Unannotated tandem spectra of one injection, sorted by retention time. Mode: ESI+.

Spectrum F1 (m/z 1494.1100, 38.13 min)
[732.583,24] [733.623,70] [734.603,80] [735.629,53] [736.612,21] [748.691,12] [758.653,21] [759.627,72] [760.614,100] [761.628,78] [762.635,31] [774.675,13] [775.746,10] [1435.233,15]

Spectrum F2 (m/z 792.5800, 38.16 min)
[183.983,100] [184.975,7] [525.310,2] [605.571,4] [606.570,4] [607.556,24] [623.487,2] [650.574,2] [651.540,15] [733.595,3]

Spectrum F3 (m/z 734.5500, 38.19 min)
[184.036,100] [185.021,28] [186.007,14]

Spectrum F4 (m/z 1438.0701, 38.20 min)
[706.557,96] [720.586,11] [732.584,100] [733.580,5] [746.683,14] [889.618,6] [915.729,6] [1379.104,6]

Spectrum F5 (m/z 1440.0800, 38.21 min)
[706.565,44] [707.585,80] [708.585,58] [720.556,7] [721.659,13] [722.712,7] [732.655,50] [733.619,100] [734.588,61] [746.775,9] [747.725,12] [748.707,10] [890.782,7] [1381.113,8]

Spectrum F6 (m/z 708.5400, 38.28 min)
[124.999,5] [184.072,100] [185.075,28] [186.076,12]

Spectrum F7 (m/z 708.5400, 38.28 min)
[184.003,100] [185.002,34] [186.007,15] [652.403,3]

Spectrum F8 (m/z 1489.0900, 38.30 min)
[706.559,78] [707.578,64] [720.563,11] [721.600,9] [732.578,6] [733.689,6] [756.574,7] [757.573,7] [782.623,87] [783.613,100] [796.653,11] [797.622,12] [966.728,7] [1430.207,10]

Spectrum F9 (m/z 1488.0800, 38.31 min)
[706.574,76] [720.602,11] [730.636,3] [732.613,7] [756.589,7] [758.607,4] [759.616,2] [782.625,100] [783.696,4] [784.666,2] [796.623,13] [889.585,4] [965.760,7] [1429.168,6]

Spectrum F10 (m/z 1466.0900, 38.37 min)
[706.618,3] [707.606,5] [708.594,3] [732.611,64] [733.602,100] [734.615,65] [746.602,8] [747.614,16] [748.692,11] [759.628,6] [760.659,3] [916.759,5] [917.764,5] [1407.146,7]

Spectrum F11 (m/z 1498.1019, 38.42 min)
[716.720,4] [732.599,48] [733.617,49] [740.617,4] [746.673,10] [747.662,11] [766.569,100] [767.598,97] [780.722,10] [781.646,7] [915.684,4] [916.687,6] [949.729,4] [1440.201,10]

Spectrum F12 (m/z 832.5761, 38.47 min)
[184.028,100] [184.866,2] [522.481,2] [647.690,2] [648.624,5] [649.558,3] [771.577,3] [772.542,26] [773.540,16]

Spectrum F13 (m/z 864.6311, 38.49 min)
[125.000,4] [184.072,84] [252.263,4] [256.260,11] [256.291,4] [270.059,4] [284.293,23] [302.305,5] [508.442,4] [522.520,100] [525.130,4] [529.759,4] [540.523,7] [766.914,4]

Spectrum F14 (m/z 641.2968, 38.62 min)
[249.231,3] [267.207,62] [339.962,21] [622.848,4] [624.208,100]

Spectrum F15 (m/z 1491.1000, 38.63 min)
[732.569,75] [733.574,77] [734.279,4] [746.726,13] [747.625,12] [758.591,96] [759.599,100] [772.714,18] [773.617,13] [915.667,5] [916.733,5] [941.746,6] [942.688,8] [1432.142,10]

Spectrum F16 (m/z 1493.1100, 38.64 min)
[732.585,36] [733.596,74] [734.608,73] [735.566,25] [747.683,10] [748.625,13] [758.595,27] [759.601,84] [760.583,100] [761.610,44] [773.612,9] [774.643,13] [775.640,8] [1434.070,10]

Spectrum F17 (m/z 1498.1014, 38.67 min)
[706.698,2] [716.703,4] [732.606,53] [733.678,3] [740.666,3] [746.591,13] [758.711,2] [765.643,3] [766.597,100] [780.616,10] [782.689,3] [792.697,7] [915.689,8] [1439.147,4]

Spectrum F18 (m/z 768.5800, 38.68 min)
[184.009,100] [185.005,24] [186.012,9] [625.612,3] [627.532,17] [709.477,4]

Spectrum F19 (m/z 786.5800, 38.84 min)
[184.023,100] [185.014,24] [186.015,10] [645.537,7] [727.608,2] [743.505,7]

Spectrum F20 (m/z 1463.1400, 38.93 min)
[704.773,2] [705.651,64] [719.676,6] [758.608,100] [759.650,3] [772.643,10] [888.780,3] [941.681,94] [942.641,4] [943.652,2] [1404.235,2]

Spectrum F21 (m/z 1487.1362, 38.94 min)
[703.693,2] [704.695,3] [705.666,57] [719.606,3] [782.651,100] [783.705,5] [784.661,4] [796.636,9] [965.709,94] [966.733,4] [967.719,6] [1428.226,2]

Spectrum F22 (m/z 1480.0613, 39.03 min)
[720.582,32] [721.667,92] [722.653,82] [723.641,36] [733.517,26] [747.823,18] [748.609,16] [749.681,15] [758.728,36] [759.652,96] [760.680,100] [761.670,60] [774.671,17] [1421.948,31]

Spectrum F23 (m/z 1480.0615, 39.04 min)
[720.615,53] [721.714,79] [722.632,38] [732.611,9] [733.659,14] [734.613,11] [735.699,17] [746.777,8] [747.680,19] [748.693,12] [758.612,62] [759.629,100] [760.646,65] [773.764,10]

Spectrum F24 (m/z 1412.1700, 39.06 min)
[705.630,44] [706.626,100] [707.631,49] [719.642,2] [720.644,5] [721.662,3] [888.733,15] [889.721,48] [890.675,43]

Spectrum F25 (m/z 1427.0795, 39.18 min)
[705.686,8] [706.668,75] [707.647,28] [719.652,5] [720.601,67] [721.631,100] [722.616,54] [734.583,6] [735.692,10] [736.608,8] [805.763,6] [903.793,32] [904.772,61] [905.637,37]

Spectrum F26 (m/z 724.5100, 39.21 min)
[359.253,16] [360.248,29] [361.243,22] [364.251,69] [365.247,100] [366.238,55] [583.526,4] [668.368,7] [706.533,34]

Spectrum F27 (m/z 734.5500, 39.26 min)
[184.024,100] [185.024,30] [186.010,12] [350.254,4]

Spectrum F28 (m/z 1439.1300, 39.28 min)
[705.650,34] [706.638,64] [707.619,49] [720.699,6] [732.594,63] [733.595,100] [734.615,52] [746.663,5] [747.708,11] [748.719,4] [915.657,31] [916.649,79] [917.658,63] [1380.054,7]

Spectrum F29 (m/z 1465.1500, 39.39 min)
[705.627,32] [706.618,59] [707.621,40] [720.630,6] [732.579,27] [733.593,26] [758.606,59] [759.594,100] [760.611,53] [772.595,5] [773.621,9] [941.677,26] [942.691,77] [943.668,65]

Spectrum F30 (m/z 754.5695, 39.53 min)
[183.997,44] [571.476,17] [599.536,4] [613.550,15] [695.498,100] [696.532,4]

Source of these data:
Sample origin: Homo sapiens
Acquired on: LTQ Orbitrap Velos
Preparation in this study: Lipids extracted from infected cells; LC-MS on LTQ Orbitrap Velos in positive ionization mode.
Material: cells
Method: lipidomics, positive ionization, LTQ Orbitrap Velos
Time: 36 h post-infection
Treatment: mock infection
Dose: MOI 5
Strain: 2B4
Project: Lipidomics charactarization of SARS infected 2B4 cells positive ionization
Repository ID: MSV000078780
